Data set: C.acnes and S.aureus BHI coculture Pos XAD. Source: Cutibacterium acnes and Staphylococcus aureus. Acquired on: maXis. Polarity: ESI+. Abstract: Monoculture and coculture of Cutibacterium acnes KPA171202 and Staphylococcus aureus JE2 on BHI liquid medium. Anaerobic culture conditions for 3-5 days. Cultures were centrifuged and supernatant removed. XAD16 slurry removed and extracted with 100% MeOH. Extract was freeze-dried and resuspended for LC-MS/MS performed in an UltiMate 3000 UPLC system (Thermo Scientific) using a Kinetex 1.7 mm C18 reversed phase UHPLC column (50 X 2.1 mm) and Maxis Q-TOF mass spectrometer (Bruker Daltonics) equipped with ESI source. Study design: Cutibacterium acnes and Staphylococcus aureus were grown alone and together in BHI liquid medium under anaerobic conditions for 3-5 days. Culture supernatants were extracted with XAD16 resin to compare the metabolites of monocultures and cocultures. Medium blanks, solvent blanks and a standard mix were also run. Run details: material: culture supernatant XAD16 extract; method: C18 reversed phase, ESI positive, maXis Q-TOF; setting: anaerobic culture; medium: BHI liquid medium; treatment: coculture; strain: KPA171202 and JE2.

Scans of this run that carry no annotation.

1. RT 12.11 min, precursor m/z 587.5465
587.547 999
359.188 68
567.034 61
135.081 59
365.203 54
241.017 50
173.090 49
411.087 47
396.116 47
397.013 47

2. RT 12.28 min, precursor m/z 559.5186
559.515 999
193.088 61
215.083 57
257.178 57
176.064 55
219.100 55
223.006 53
440.155 53
103.127 52
259.108 52

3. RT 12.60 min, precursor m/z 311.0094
175.034 999
268.159 126
309.132 82
309.172 79
266.140 69
176.068 64
268.279 57
309.339 52
248.135 52
104.988 49

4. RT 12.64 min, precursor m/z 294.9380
249.159 999
221.163 222
254.290 110
247.137 108
125.072 104
158.961 97
293.203 97
175.031 91
164.998 82
248.150 76
250.158 68
201.104 61
131.008 59
137.067 56
252.130 56
248.113 55
193.131 54
134.105 53

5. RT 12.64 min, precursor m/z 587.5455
587.551 999
175.033 140
176.032 92
301.051 70
285.091 55
437.193 54
113.060 45
248.097 45
360.150 45
341.140 44
437.128 43
210.021 41
369.085 41
585.289 41

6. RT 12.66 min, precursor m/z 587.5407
587.544 999
175.031 275
437.183 62
585.289 53
354.104 47
455.132 46
424.112 45
450.984 43
519.253 42
181.079 41

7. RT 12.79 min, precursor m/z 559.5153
559.516 999
175.029 153
338.244 60
437.841 60
142.942 48
264.124 47
161.030 46
351.046 45
256.072 44

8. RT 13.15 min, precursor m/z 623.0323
623.031 999
540.006 854
477.989 360
558.015 305
475.994 201
393.970 200
455.987 192
413.976 135
415.971 126
541.007 110
331.952 102
351.959 97
457.984 74
289.945 61
559.028 61
538.230 54
287.950 49
269.938 46

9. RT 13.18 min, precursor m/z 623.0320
623.033 999
540.006 838
477.989 331
558.017 273
393.969 207
475.994 177
455.986 169
413.976 104
541.008 98
331.955 97
415.972 95
289.942 58
351.959 57
457.986 53
291.939 52
478.985 44
333.947 42
269.936 40

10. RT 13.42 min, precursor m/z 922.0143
922.011 999
274.092 138
204.086 90
230.114 60
787.175 60
195.114 55
677.911 54
595.489 54
227.063 53
183.148 51
751.495 50
292.104 49
454.255 49
315.047 47
229.152 46
103.054 44
726.896 44
228.110 42

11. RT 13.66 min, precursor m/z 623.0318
540.005 999
623.031 994
477.988 366
558.016 317
393.971 244
475.992 230
455.987 196
413.975 140
415.973 125
331.952 123
541.009 116
351.960 108
457.984 68
289.941 57
478.988 57
559.021 55
269.936 52
287.945 49

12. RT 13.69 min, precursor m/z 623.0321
623.032 999
540.006 996
477.988 442
558.017 327
475.992 248
393.969 245
455.985 199
415.972 136
413.975 133
331.953 124
541.011 120
351.960 83
457.981 67
289.942 64
478.989 48
125.991 48
329.956 46
559.016 44
